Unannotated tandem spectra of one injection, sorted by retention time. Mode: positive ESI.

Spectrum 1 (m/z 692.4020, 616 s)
117.081	4
157.107	1
175.116	1
389.214	1
405.205	1
417.221	1
447.247	1
453.247	1
505.286	1
511.786	1
535.296	1
643.371	3
643.708	2
644.040	2
644.374	2
665.389	1
672.710	1
692.402	100

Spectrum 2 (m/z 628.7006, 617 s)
115.064	2
157.105	3
233.150	2
331.176	2
371.204	2
375.204	2
380.210	2
389.211	3
390.214	2
429.237	2
438.742	2
447.250	4
467.263	2
496.283	2
505.288	4
563.321	2
621.357	2
628.699	100

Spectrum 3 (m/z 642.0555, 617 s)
197.096	39
373.200	46
374.202	42
375.198	61
389.215	68
402.219	42
409.226	84
431.236	76
433.234	74
438.243	63
447.251	65
489.271	74
505.287	100
549.309	50
607.346	45
621.357	90
638.602	38
639.353	41

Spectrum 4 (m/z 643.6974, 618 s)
117.078	1
373.194	1
375.193	1
389.209	1
402.215	1
402.718	1
433.228	1
447.241	2
460.250	1
489.265	1
505.279	1
549.294	1
563.316	1
607.334	1
621.346	1
641.845	2
642.100	3
643.698	100

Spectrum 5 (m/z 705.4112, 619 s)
175.112	61
389.205	56
391.184	100
409.219	77
438.236	69
446.236	56
447.241	97
467.258	59
468.244	59
497.263	88
505.278	87
563.311	55
621.346	70
679.384	59
701.719	64
702.053	90
702.386	81
702.724	89

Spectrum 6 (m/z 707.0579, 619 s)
115.063	1
117.078	1
380.194	1
389.202	1
409.219	1
409.712	1
410.209	1
438.236	1
439.227	1
447.239	1
467.251	1
468.246	1
505.273	1
563.306	1
565.292	1
621.344	1
679.381	1
707.059	100

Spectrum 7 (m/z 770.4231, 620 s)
175.112	1
233.146	1
389.180	1
410.218	1
417.209	1
418.205	2
425.214	2
433.226	1
505.270	1
511.271	1
621.346	2
677.699	1
692.384	3
695.373	1
721.391	2
721.730	4
722.062	4
770.424	100

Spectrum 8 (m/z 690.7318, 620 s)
117.078	55
175.113	52
380.199	47
389.205	55
405.197	74
409.219	66
417.212	54
438.236	53
447.239	100
475.247	64
505.271	71
533.285	50
563.304	77
579.297	46
621.346	64
643.357	86
643.689	85
679.382	55

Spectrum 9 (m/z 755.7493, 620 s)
133.070	2
177.090	2
347.158	2
424.224	2
432.218	2
453.230	2
475.245	2
504.264	2
627.343	2
643.689	2
692.046	3
692.391	3
706.725	6
707.054	6
707.389	6
707.720	4
708.056	2
755.750	100

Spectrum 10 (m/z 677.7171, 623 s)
361.180	1
389.207	1
419.215	1
424.223	1
424.725	1
438.235	1
447.243	1
467.256	1
477.252	1
482.258	1
505.277	1
563.313	1
593.319	1
629.024	1
629.357	1
651.350	1
675.114	1
677.717	100

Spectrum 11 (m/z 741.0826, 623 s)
99.068	1
117.078	1
359.180	2
431.228	1
446.233	2
453.242	1
482.258	1
505.269	1
511.286	1
533.782	1
677.375	2
692.051	4
692.392	7
692.723	7
693.060	3
693.392	1
725.371	1
741.084	100

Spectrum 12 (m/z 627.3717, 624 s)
117.078	29
186.102	31
313.163	37
322.164	28
351.186	33
371.196	34
380.202	31
389.207	92
409.220	41
438.239	63
438.741	34
447.244	100
467.256	44
496.275	39
505.276	61
506.285	28
563.316	74
621.348	74

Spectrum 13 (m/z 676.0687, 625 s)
351.185	51
361.183	54
380.203	71
389.211	79
395.208	57
419.218	61
424.225	91
438.239	83
447.244	100
453.244	60
482.266	54
505.281	67
511.280	63
563.319	67
621.350	66
628.693	92
629.028	58
651.359	78

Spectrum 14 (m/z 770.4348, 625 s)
331.153	2
349.150	2
407.188	2
447.241	2
467.261	2
496.282	2
534.278	4
563.308	2
621.345	2
629.027	2
677.375	3
679.372	2
726.078	6
726.410	6
726.747	4
727.078	3
737.421	2
770.435	100

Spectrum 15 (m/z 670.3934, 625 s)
175.115	42
313.167	43
361.182	63
366.189	41
371.198	45
380.206	100
389.211	70
395.209	55
409.222	66
419.217	58
424.228	96
424.727	50
438.242	54
447.250	57
453.244	69
467.258	42
482.262	63
496.775	48

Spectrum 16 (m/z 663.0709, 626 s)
115.067	1
233.157	1
373.705	1
375.209	1
380.220	1
389.224	1
402.233	1
431.245	1
433.249	1
438.257	1
447.262	2
460.271	1
460.773	1
491.283	1
505.301	1
607.363	1
621.372	1
663.071	100

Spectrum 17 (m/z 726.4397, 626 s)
410.723	1
419.230	1
424.232	1
424.739	1
431.749	1
453.263	1
460.266	1
468.766	1
477.272	1
555.325	1
621.371	1
677.406	2
677.746	6
678.076	4
678.408	1
707.418	1
723.432	1
726.439	100

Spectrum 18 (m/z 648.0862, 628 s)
108.083	2
117.087	3
233.166	2
331.201	2
351.211	2
380.239	2
389.237	4
409.253	3
409.758	2
447.276	4
467.296	2
505.316	3
525.334	2
563.353	3
621.401	2
628.738	2
629.067	3
648.086	100

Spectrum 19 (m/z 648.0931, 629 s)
117.088	1
157.117	1
175.130	2
313.191	1
351.214	2
371.232	1
389.241	2
409.260	2
429.274	1
438.278	2
438.781	1
447.284	2
467.295	1
505.325	1
525.339	1
563.361	2
621.406	1
648.093	100

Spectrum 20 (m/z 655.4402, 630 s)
117.089	72
233.167	56
371.234	58
373.231	96
375.228	79
380.235	69
389.245	84
402.251	88
409.257	74
409.758	65
431.269	96
433.268	58
438.277	66
447.284	63
460.290	85
467.301	68
489.310	84
518.332	100

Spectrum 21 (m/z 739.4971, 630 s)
380.239	47
389.240	71
409.258	57
432.258	50
438.277	63
461.282	65
490.301	96
505.322	53
519.323	54
548.338	65
577.359	53
679.448	45
697.113	49
725.449	47
735.808	77
736.139	87
736.476	100
737.477	81

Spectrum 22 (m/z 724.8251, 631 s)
381.230	61
389.244	68
391.225	81
409.256	61
438.785	63
447.286	99
449.262	87
467.800	67
468.293	69
505.327	66
555.851	67
677.448	64
679.448	83
681.433	64
721.130	99
721.472	64
721.802	100
722.137	62

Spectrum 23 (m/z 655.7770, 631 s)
117.090	51
351.219	57
373.230	51
375.227	60
380.239	100
380.742	54
389.243	96
402.754	61
409.259	77
431.276	97
433.269	53
438.277	55
438.783	50
447.282	95
460.293	97
460.796	56
467.302	88
496.319	62

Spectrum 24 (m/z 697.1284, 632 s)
108.083	2
117.089	2
175.129	2
186.120	1
361.215	1
389.250	1
395.241	2
409.257	2
438.277	1
482.808	2
505.335	1
648.098	2
648.428	7
648.761	5
651.416	2
677.775	2
679.460	2
697.128	100

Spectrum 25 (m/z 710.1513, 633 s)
175.129	42
313.194	41
389.242	54
405.239	57
409.260	39
417.257	60
438.279	43
438.786	39
446.277	72
447.285	60
504.319	52
505.327	49
533.340	48
621.407	39
662.772	94
663.106	100
663.434	62
695.445	61

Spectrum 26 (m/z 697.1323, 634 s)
117.089	1
186.123	1
361.214	1
380.237	1
395.249	1
409.264	1
419.259	1
438.282	1
447.286	1
453.284	1
505.333	1
511.327	1
648.096	1
648.435	2
648.769	2
649.101	1
679.452	1
697.133	100

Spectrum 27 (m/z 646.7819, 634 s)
117.089	40
371.235	38
380.244	54
380.742	27
389.246	76
409.263	64
438.283	57
447.289	100
467.303	54
467.804	39
496.322	47
496.826	27
505.329	61
525.346	33
554.362	29
563.369	80
621.411	92
622.414	33

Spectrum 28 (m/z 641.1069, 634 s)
117.091	48
175.132	29
186.123	31
313.195	38
351.221	37
371.235	47
380.240	85
389.249	64
409.260	100
409.762	47
438.282	88
447.287	88
467.303	65
467.804	39
505.328	52
525.345	35
563.371	31
621.409	36

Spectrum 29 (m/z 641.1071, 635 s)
313.195	56
331.205	37
351.221	55
371.238	37
380.241	74
380.745	35
389.247	69
409.263	97
409.762	58
438.285	100
438.786	44
447.287	78
467.303	79
467.805	34
496.326	69
496.832	32
505.330	59
563.370	40

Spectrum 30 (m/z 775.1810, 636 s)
117.091	2
173.097	2
313.195	2
387.236	1
402.255	2
425.759	2
518.330	1
570.372	2
653.407	2
696.790	3
697.128	2
697.799	1
711.465	1
711.803	1
712.143	2
726.485	2
726.815	3
775.182	100

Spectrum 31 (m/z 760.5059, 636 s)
389.252	2
419.258	2
424.273	2
439.275	2
519.833	1
535.334	2
548.849	1
648.098	2
648.432	2
648.767	2
682.131	1
696.798	2
697.466	2
711.475	5
711.804	5
712.137	5
712.474	3
760.508	100

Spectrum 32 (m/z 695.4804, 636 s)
395.245	30
419.259	26
424.270	34
438.280	27
447.289	32
453.289	36
467.302	26
477.299	28
482.309	25
505.329	25
511.335	24
563.370	26
648.099	77
648.437	100
648.768	51
649.100	33
651.429	23
679.451	33

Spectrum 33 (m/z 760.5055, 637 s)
331.208	1
375.228	2
417.757	1
446.289	1
453.294	1
491.309	1
533.337	2
549.353	1
621.412	1
648.102	3
648.767	1
682.446	1
696.797	2
711.471	5
711.807	4
712.145	3
712.480	2
760.506	100

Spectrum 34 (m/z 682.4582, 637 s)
117.089	1
157.121	1
313.200	2
380.242	2
380.741	1
409.260	2
431.278	1
433.271	2
438.286	2
447.287	2
460.300	1
467.302	1
496.329	1
662.775	1
663.117	2
665.442	1
679.190	2
682.459	100

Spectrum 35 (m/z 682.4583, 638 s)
117.088	1
175.131	1
373.235	1
380.242	2
389.245	1
409.260	1
409.766	1
431.277	1
431.776	1
438.280	1
447.291	2
489.323	1
518.334	1
547.359	1
563.371	1
621.411	1
679.449	1
682.458	100

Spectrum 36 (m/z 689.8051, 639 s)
366.225	57
389.248	66
395.248	65
409.262	100
419.255	84
424.270	55
438.282	53
447.289	64
453.287	76
460.296	64
467.302	94
482.309	68
482.816	59
648.104	93
648.434	56
667.450	55
667.778	93
679.459	62

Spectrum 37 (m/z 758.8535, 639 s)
115.074	45
380.242	66
389.247	66
402.255	47
403.241	59
432.267	71
461.283	60
461.794	54
467.302	82
621.405	59
682.120	47
711.476	48
711.809	100
712.144	55
712.481	50
725.457	50
755.159	86
755.833	87

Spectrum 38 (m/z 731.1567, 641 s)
108.086	1
361.214	2
409.268	2
424.266	2
453.793	1
460.296	1
504.319	1
511.331	2
533.345	2
563.370	1
682.121	6
682.455	10
682.790	13
683.129	4
709.482	1
711.474	2
711.803	2
731.157	100

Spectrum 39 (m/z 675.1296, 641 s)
197.111	41
373.236	36
373.737	40
380.240	55
389.248	66
402.254	71
409.264	100
431.277	69
433.276	54
438.286	88
447.288	53
460.296	48
467.308	58
489.318	66
496.323	48
505.333	40
518.340	71
547.364	44

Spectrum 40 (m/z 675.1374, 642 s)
117.092	55
344.216	64
373.237	87
375.234	75
380.246	48
389.252	57
402.258	90
409.267	79
409.765	46
431.278	100
438.289	78
460.303	72
467.310	89
489.322	59
496.332	54
518.346	57
525.358	48
547.357	48

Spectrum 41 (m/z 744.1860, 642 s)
380.240	64
389.245	44
391.236	44
410.255	48
439.279	83
447.291	52
497.317	44
497.818	52
554.376	49
621.416	44
679.457	60
696.803	100
697.140	91
697.468	88
740.489	90
740.827	56
741.159	65
741.166	62

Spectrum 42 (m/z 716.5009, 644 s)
351.230	2
389.259	4
438.291	2
453.304	4
467.319	2
505.344	2
563.389	3
621.430	2
667.466	8
667.801	11
668.135	14
668.467	6
668.803	3
679.471	3
682.215	2
696.820	4
697.151	5
716.501	100

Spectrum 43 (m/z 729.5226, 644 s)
388.248	21
389.256	20
417.268	18
417.772	23
446.291	37
446.800	18
447.301	28
475.314	23
496.337	21
503.326	17
504.335	21
682.143	85
682.476	100
682.811	57
683.144	29
683.475	24
726.175	22
726.504	32

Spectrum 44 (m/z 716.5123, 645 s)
108.089	1
117.095	3
389.264	1
419.277	2
447.312	2
467.320	1
482.333	2
511.349	2
525.868	1
540.370	1
563.404	1
667.477	5
667.811	7
668.142	8
668.476	3
668.818	2
697.164	1
716.513	100

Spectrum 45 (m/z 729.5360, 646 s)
115.079	23
197.120	22
347.220	26
351.235	23
389.267	40
409.784	21
417.276	28
446.302	43
447.307	41
475.320	30
504.343	25
504.843	31
579.387	24
621.440	30
679.485	40
682.155	83
682.486	100
682.820	92

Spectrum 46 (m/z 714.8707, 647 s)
197.128	11
351.239	11
366.251	10
371.254	12
389.271	12
409.286	11
447.314	17
453.314	10
453.814	12
467.330	11
482.337	13
496.350	10
612.434	11
667.487	100
667.821	79
668.154	44
668.488	27
711.842	18

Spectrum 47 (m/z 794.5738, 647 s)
409.276	6
410.781	3
431.810	3
533.384	4
540.378	3
667.823	5
668.153	3
682.158	3
682.505	4
716.524	4
716.860	5
730.867	7
731.189	7
731.533	4
745.544	11
745.881	10
746.207	14
794.574	100

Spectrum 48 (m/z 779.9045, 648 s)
151.096	2
377.235	2
405.267	2
577.411	2
667.487	4
667.826	5
668.165	3
668.492	3
716.196	4
716.525	2
730.866	6
731.210	6
731.534	8
731.874	5
732.211	2
732.545	2
775.902	2
779.906	100

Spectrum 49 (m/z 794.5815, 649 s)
176.152	3
186.137	3
460.323	4
505.360	3
541.876	3
667.481	7
667.828	4
668.161	4
682.155	4
701.523	3
716.191	4
716.858	4
730.871	3
731.196	3
738.557	4
745.878	4
746.213	7
794.579	100

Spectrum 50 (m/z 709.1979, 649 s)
117.098	29
395.271	29
395.780	25
409.293	49
409.792	25
419.283	29
424.295	30
438.317	34
453.323	29
467.333	29
477.333	26
482.342	37
482.853	22
511.364	21
540.379	27
667.495	100
667.826	56
668.159	60

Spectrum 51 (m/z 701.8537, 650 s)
115.081	1
255.169	1
313.216	1
373.261	2
380.268	1
389.277	1
409.289	3
431.310	1
438.809	2
447.320	2
496.361	1
525.882	1
547.391	1
679.501	1
682.164	3
682.495	2
682.831	2
701.853	100

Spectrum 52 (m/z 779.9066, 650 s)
439.301	2
489.345	2
497.349	3
519.365	2
555.387	2
667.497	5
667.836	2
668.158	2
716.209	3
716.533	2
716.856	2
717.188	2
730.872	4
731.211	4
731.540	8
731.882	2
733.513	2
779.907	100

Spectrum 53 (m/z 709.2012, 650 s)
117.097	29
175.143	28
186.137	29
380.265	22
395.277	42
409.293	22
424.296	49
438.312	28
453.321	22
477.326	23
482.339	36
511.364	35
540.386	25
598.426	23
667.494	96
667.828	100
668.162	26
707.501	22

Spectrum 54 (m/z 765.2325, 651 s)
99.085	1
117.097	2
166.097	1
431.305	2
453.818	2
496.341	2
533.379	1
598.439	1
651.474	1
702.538	2
716.194	4
716.529	8
716.867	9
717.201	5
717.534	2
723.528	1
730.032	2
765.232	100

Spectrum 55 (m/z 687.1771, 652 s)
108.090	2
117.097	2
331.228	2
380.271	3
390.282	2
409.292	2
438.314	2
438.821	2
447.319	2
505.370	3
667.495	22
667.831	16
668.164	12
671.240	2
679.497	6
681.524	2
683.506	2
687.178	100

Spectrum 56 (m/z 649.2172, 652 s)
87.047	6
117.097	7
122.073	6
172.118	6
375.257	8
425.981	6
439.302	7
475.342	6
496.365	6
496.853	6
497.358	9
505.361	7
519.882	6
547.392	8
645.699	6
646.018	6
647.482	7
649.218	100

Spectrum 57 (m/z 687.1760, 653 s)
157.134	3
215.162	2
351.244	2
380.268	2
389.278	4
409.290	2
438.313	2
447.318	3
466.328	2
467.338	2
496.368	3
621.457	3
667.492	14
667.826	15
668.162	9
668.494	3
679.501	4
687.177	100

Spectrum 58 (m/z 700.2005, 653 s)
380.269	54
402.283	64
409.294	60
431.305	100
433.304	69
438.314	64
438.811	55
447.321	85
460.329	80
467.336	67
489.350	95
547.394	90
607.441	56
621.457	61
696.746	59
696.999	54
697.247	65
697.514	65

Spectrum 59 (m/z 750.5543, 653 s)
137.114	4
405.265	3
417.285	3
446.311	3
504.848	3
505.352	3
583.419	3
701.515	18
701.854	22
702.185	21
702.520	10
702.853	7
716.864	3
718.513	3
730.875	4
731.210	4
731.543	3
750.554	100

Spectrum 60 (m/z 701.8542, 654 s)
117.097	1
179.127	1
375.258	1
380.269	1
389.275	1
402.279	1
431.304	1
433.305	1
438.314	1
447.318	1
460.327	1
467.337	1
491.350	1
496.361	1
505.363	1
665.485	1
679.496	1
701.855	100

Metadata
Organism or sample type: Mus musculus
Acquired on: maXis
Time: day of treatment: d2
Material: feces
Treatment: drinking water only (control)
Treatment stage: Treatment
Method: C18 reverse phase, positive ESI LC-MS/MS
